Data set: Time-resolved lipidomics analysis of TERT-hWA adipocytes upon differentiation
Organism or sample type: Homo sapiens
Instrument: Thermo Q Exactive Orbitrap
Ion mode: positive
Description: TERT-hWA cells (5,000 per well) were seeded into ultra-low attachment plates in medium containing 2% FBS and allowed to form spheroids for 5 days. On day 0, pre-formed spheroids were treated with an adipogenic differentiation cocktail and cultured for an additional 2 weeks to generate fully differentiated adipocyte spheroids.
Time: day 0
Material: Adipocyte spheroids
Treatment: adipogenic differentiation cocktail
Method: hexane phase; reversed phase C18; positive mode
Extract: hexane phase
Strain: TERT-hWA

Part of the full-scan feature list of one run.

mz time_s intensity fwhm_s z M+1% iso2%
538.801 1738 5.6e4 16 - - -
360.201 1738 5.5e4 32 - - -
571.462 1741 1.1e5 931 - - -
360.237 1741 6.1e4 24 - - -
257.175 1743 6.3e4 247 - - -
371.101 1743 5.8e4 119 - - -
404.265 1743 5.5e4 29 - - -
274.882 1746 1.2e5 835 - - -
290.196 1746 6.6e4 167 - - -
493.894 1746 5.2e4 58 - - -
386.233 1749 5.3e4 37 - - -
325.293 1749 5.2e4 66 - - -
310.201 1749 5.1e4 21 - - -
330.191 1749 4.7e4 21 - - -
255.232 1751 1.9e5 872 - - -
268.176 1751 8.2e4 877 - - -
477.906 1751 5.2e4 45 - - -
454.293 1751 5.1e4 19 - - -
439.383 1754 1.7e5 1107 - - -
279.121 1754 7.5e4 592 - - -
353.230 1754 7.4e4 164 - - -
463.132 1754 5.7e4 58 - - -
563.822 1754 4.9e4 32 - - -
604.791 1754 4.7e4 48 - - -
276.145 1757 6.9e4 21 - - -
384.347 1757 5.2e4 40 - - -
285.965 1759 1.2e5 459 - - -
601.472 1759 6.2e4 61 - - -
555.177 1759 5.7e4 40 - - -
585.477 1759 4.7e4 21 - - -
477.333 1762 6.6e4 95 - - -
302.159 1762 5.3e4 21 - - -
466.876 1765 1.7e5 440 - - -
311.185 1765 9.9e4 707 - - -
290.277 1765 5.1e4 48 - - -
400.885 1767 7.1e4 236 - - -
455.314 1767 6.2e4 21 - - -
322.296 1767 5.9e4 74 - - -
359.859 1770 5.8e4 122 - - -
267.269 1770 4.9e4 50 - - -
276.181 1773 6.8e4 571 - - -
305.172 1773 6.3e4 24 - - -
418.244 1773 5.3e4 74 - - -
387.136 1775 6.2e4 209 - - -
311.295 1775 5.9e4 164 - - -
291.157 1775 4.8e4 26 - - -
534.863 1778 1.3e5 435 - - -
288.225 1781 8.9e4 542 - - -
524.396 1781 5.9e4 56 - - -
360.238 1781 5.2e4 16 - - -
336.238 1781 5.1e4 45 - - -
304.212 1781 5.0e4 96 - - -
555.467 1781 4.8e4 21 - - -
289.178 1783 7.1e4 77 - - -
353.194 1783 5.7e4 37 - - -
374.218 1783 5.2e4 13 - - -
279.143 1783 4.7e4 24 - - -
260.194 1786 9.9e4 686 - - -
538.146 1786 6.7e4 175 - - -
323.183 1786 4.8e4 40 - - -
301.988 1788 6.3e4 82 - - -
450.358 1791 1.3e5 587 - - -
344.228 1791 1.2e5 1067 - - -
283.226 1791 7.8e4 803 - - -
339.178 1791 6.5e4 387 - - -
276.145 1791 6.2e4 180 - - -
538.801 1791 5.7e4 48 - - -
329.211 1791 5.3e4 40 - - -
285.131 1794 1.7e5 592 - - -
255.196 1794 1.3e5 779 - - -
265.142 1794 9.5e4 715 - - -
702.537 1794 7.0e4 252 - - -
493.895 1794 6.1e4 29 - - -
284.331 1794 6.0e4 119 - - -
367.210 1794 5.7e4 85 - - -
410.940 1794 5.2e4 40 - - -
269.075 1796 5.9e4 50 - - -
322.296 1796 5.1e4 16 - - -
332.006 1799 1.0e5 571 - - -
376.233 1799 9.4e4 734 - - -
309.168 1799 9.4e4 872 - - -
818.782 1799 5.1e4 27 - - -
352.306 1802 1.4e5 934 - - -
288.217 1802 6.2e4 109 - - -
441.211 1802 6.1e4 225 - - -
463.132 1802 5.7e4 64 - - -
287.148 1802 4.7e4 21 - - -
468.816 1804 8.3e4 694 - - -
303.985 1804 6.6e4 257 - - -
334.295 1804 5.4e4 21 - - -
299.185 1804 4.9e4 29 - - -
278.132 1807 8.3e4 584 - - -
257.211 1807 5.1e4 16 - - -
469.394 1810 1.1e5 760 - - -
369.189 1812 1.2e5 720 - - -
321.206 1812 7.5e4 542 - - -
257.175 1812 6.6e4 156 - - -
297.205 1812 6.0e4 45 - - -
638.657 1812 5.5e4 72 - - -
283.152 1815 1.4e5 584 - - -
541.451 1815 7.6e4 907 - - -
357.919 1815 7.3e4 350 - - -
276.262 1815 5.6e4 29 - - -
439.872 1815 5.2e4 56 - - -
402.358 1818 5.4e4 32 - - -
283.116 1820 1.3e5 587 - - -
562.521 1820 8.6e4 156 - - -
286.202 1820 7.2e4 683 - - -
337.163 1820 7.1e4 595 - - -
369.298 1820 5.7e4 19 - - -
344.035 1820 5.5e4 37 - - -
357.204 1820 5.3e4 37 - - -
290.953 1820 5.0e4 66 - - -
594.602 1820 5.0e4 13 - - -
398.888 1823 1.7e5 403 - - -
309.131 1823 1.0e5 608 - - -
309.284 1823 6.5e4 207 - - -
291.157 1823 6.1e4 50 - - -
386.919 1823 5.3e4 27 - - -
327.382 1826 6.3e4 90 - - -
258.207 1826 4.6e4 27 - - -
748.854 1828 6.8e4 24 - - -
362.227 1828 5.8e4 66 - - -
365.194 1828 5.6e4 64 - - -
410.940 1828 5.1e4 61 - - -
279.194 1828 5.0e4 21 - - -
299.185 1828 4.7e4 34 - - -
280.176 1828 4.6e4 21 - - -
481.285 1831 7.5e4 204 - - -
322.296 1831 5.6e4 16 - - -
644.495 1834 1.1e5 771 - - -
368.293 1834 9.1e4 771 - - -
351.178 1834 7.1e4 592 - - -
353.194 1834 5.9e4 29 - - -
346.032 1834 5.7e4 53 - - -
286.165 1834 4.8e4 32 - - -
628.500 1836 1.1e5 1038 - - -
287.962 1836 1.1e5 459 - - -
253.105 1836 7.3e4 451 - - -
462.147 1836 6.4e4 85 - - -
493.895 1836 5.6e4 50 - - -
271.227 1836 5.6e4 21 - - -
524.396 1839 6.5e4 45 - - -
606.788 1839 5.9e4 37 - - -
383.169 1842 9.2e4 560 - - -
267.232 1842 6.7e4 289 - - -
416.374 1842 6.5e4 64 - - -
269.075 1842 5.9e4 19 - - -
341.267 1842 5.7e4 40 - - -
377.327 1844 8.3e4 862 - - -
638.657 1844 6.3e4 19 - - -
751.563 1844 6.1e4 48 - - -
538.146 1844 5.9e4 138 - - -
364.175 1844 5.3e4 27 - - -
480.159 1847 8.1e4 395 - - -
498.401 1847 7.6e4 101 - - -
507.860 1847 5.4e4 16 - - -
265.217 1849 1.8e5 829 - - -
400.297 1849 8.4e4 528 - - -
538.801 1849 6.2e4 106 - - -
330.264 1849 5.8e4 34 - - -
331.223 1852 9.2e4 699 - - -
341.930 1852 7.6e4 427 - - -
332.897 1852 6.4e4 95 - - -
281.211 1852 5.5e4 80 - - -
323.182 1852 5.2e4 27 - - -
400.249 1852 5.1e4 29 - - -
584.474 1855 1.6e5 1011 - - -
314.196 1855 1.4e5 715 - - -
469.330 1855 1.2e5 305 - - -
585.450 1855 8.2e4 371 - - -
265.105 1855 6.8e4 344 - - -
352.248 1857 1.3e5 595 - - -
628.194 1857 7.0e4 48 - - -
478.928 1857 6.0e4 188 - - -
477.333 1857 5.9e4 111 - - -
497.398 1860 8.9e4 352 - - -
371.885 1860 5.8e4 53 - - -
389.112 1860 5.5e4 32 - - -
267.269 1860 5.4e4 13 - - -
425.215 1863 1.9e5 1163 - - -
339.142 1863 1.4e5 587 - - -
253.142 1863 1.2e5 595 - - -
468.873 1863 5.7e4 111 - - -
371.101 1863 5.6e4 103 - - -
300.217 1863 5.1e4 32 - - -
585.477 1865 6.4e4 66 - - -
306.944 1868 1.4e5 302 - - -
277.178 1868 7.1e4 584 - - -
439.231 1868 4.9e4 37 - - -
289.178 1871 6.5e4 127 - - -
400.885 1871 6.2e4 19 - - -
513.420 1873 9.8e4 795 - - -
322.296 1873 5.6e4 45 - - -
258.170 1876 6.9e4 443 - - -
604.791 1876 5.2e4 27 - - -
299.147 1879 1.8e5 581 - - -
341.158 1879 1.7e5 584 - - -
295.152 1879 1.2e5 720 - - -
362.217 1879 1.2e5 944 - - -
